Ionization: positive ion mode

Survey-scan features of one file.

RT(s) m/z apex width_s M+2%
228 924.127 1.9e1 4 -
228 177.067 5.1e0 3 -
229 618.021 3.0e0 6 -
229 339.552 1.9e1 7 -
229 728.181 1.3e1 5 -
230 171.995 1.5e1 4 -
230 156.973 1.1e1 5 -
230 141.093 1.1e1 3 -
230 393.197 8.5e0 3 -
231 733.987 6.1e0 6 -
231 574.026 5.1e0 3 -
231 630.092 4.1e0 6 -
232 599.611 2.3e1 5 -
232 661.139 5.1e0 3 -
232 573.045 4.1e0 3 -
232 145.933 1.7e1 5 -
233 1183.236 3.5e1 4 -
233 568.294 1.4e1 4 -
233 668.083 1.3e1 3 -
234 723.086 2.6e1 2 -
235 609.151 2.9e1 4 -
235 333.035 2.4e1 3 -
236 117.961 6.1e0 3 -
237 110.017 1.2e1 5 -
237 100.507 9.1e0 7 -
237 100.010 4.1e0 4 -
239 112.962 1.2e1 3 -
239 186.955 3.2e1 4 -
239 422.158 2.0e1 4 -
239 158.006 1.8e1 4 -
240 159.961 1.4e1 3 -
241 117.933 5.1e0 5 -
242 143.964 7.6e0 6 -
243 280.031 2.0e1 4 -
243 584.131 2.0e1 3 -
244 350.561 9.0e0 3 -
244 675.081 6.1e0 3 -
245 478.570 3.0e1 3 -
245 731.054 3.7e1 3 -
245 102.014 6.1e0 7 -
246 436.019 2.5e1 3 -
246 580.126 6.1e0 6 -
246 114.971 1.3e1 5 -
247 592.282 6.1e0 4 -
247 169.054 1.9e1 2 -
248 581.158 2.5e1 5 -
248 471.086 1.5e1 4 -
248 159.104 2.1e1 2 -
249 330.550 3.1e1 4 -
249 154.990 8.3e0 8 -
250 570.321 1.0e1 6 -
250 182.973 9.6e0 5 -
250 100.512 8.1e0 4 -
250 1187.179 4.1e0 3 -
250 1183.216 3.8e1 3 -
250 588.121 1.9e1 5 -
250 660.102 1.4e1 4 -
250 584.137 8.3e0 3 -
250 143.964 6.1e0 3 -
251 551.146 3.6e1 5 -
251 659.084 1.5e1 7 -
251 159.099 9.1e0 4 -
252 111.985 1.4e1 8 -
253 648.066 1.4e1 3 -
253 156.966 9.1e0 5 -
253 665.252 7.1e0 3 -
254 598.162 2.2e1 4 -
254 115.968 1.5e1 5 -
254 758.202 1.0e1 4 -
254 126.959 4.1e0 6 -
254 476.304 1.7e1 4 -
254 158.004 1.7e1 7 -
254 757.232 1.6e1 5 -
254 114.975 1.2e1 5 -
255 100.011 4.1e0 4 -
256 111.982 2.1e1 6 -
256 169.980 1.2e1 4 -
256 633.111 1.6e1 4 -
258 618.166 1.4e1 3 -
258 143.957 1.1e1 8 -
258 100.513 1.4e1 4 -
259 100.014 5.1e0 5 -
259 141.959 3.7e1 18 -
259 111.522 7.1e0 5 -
261 579.188 2.6e1 4 -
261 535.136 2.1e1 4 -
261 111.990 1.5e1 7 -
261 815.246 1.0e1 4 -
261 111.968 5.1e0 4 -
261 100.508 1.2e1 4 -
262 154.987 1.2e1 4 -
263 373.123 8.1e0 3 -
263 117.965 7.1e0 4 -
263 618.073 7.1e0 3 -
264 141.964 3.7e1 3 -
264 147.045 1.0e1 4 -
264 143.966 7.1e0 4 -
264 623.145 1.4e1 3 -
265 628.868 2.7e1 2 -
265 820.186 2.3e1 4 -
